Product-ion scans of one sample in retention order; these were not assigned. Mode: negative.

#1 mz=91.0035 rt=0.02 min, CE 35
77.088:99 77.873:91 85.882:100

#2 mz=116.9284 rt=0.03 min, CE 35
73.029:4 99.925:100 116.928:86

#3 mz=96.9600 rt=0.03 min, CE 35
78.959:23 79.957:38 96.960:100

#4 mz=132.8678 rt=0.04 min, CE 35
76.973:2 78.959:3 83.980:2 94.886:2 96.969:3 100.933:2 113.913:2 115.920:6 132.867:100

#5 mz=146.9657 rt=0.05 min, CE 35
102.948:100 118.073:13 119.935:14 146.965:42

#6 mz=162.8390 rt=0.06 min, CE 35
52.026:2 54.746:2 62.223:2 71.846:2 85.764:2 97.204:2 117.565:2 162.838:100

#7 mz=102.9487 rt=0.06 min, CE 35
53.066:77 53.262:86 53.886:71 58.742:84 63.574:100 63.598:87 69.915:94 75.215:90

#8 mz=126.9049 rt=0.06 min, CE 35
79.038:2 103.888:2 104.919:2 126.904:100

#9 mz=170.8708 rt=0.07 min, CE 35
51.065:1 54.075:1 65.029:1 96.959:1 102.956:3 107.008:2 110.844:1 125.872:4 126.880:100 127.076:2

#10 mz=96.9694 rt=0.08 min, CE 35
78.959:55 79.957:100

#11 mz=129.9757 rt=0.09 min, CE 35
61.988:100 62.660:7 64.428:7 88.040:29

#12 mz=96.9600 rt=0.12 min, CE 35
78.959:22 79.957:38 96.960:100

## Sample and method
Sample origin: Homo sapiens
Mass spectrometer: Thermo Fusion Tribrid Orbitrap
Sample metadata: treatment: after FMT-AID; material: colon biopsy; clinical group: ulcerative colitis; sample source: Biopsy; chromatography: Reversed phase; ACQUITY UPLC CSH C18 (100 x 1 mm, 1.7 um); factor: Post-FMT
Data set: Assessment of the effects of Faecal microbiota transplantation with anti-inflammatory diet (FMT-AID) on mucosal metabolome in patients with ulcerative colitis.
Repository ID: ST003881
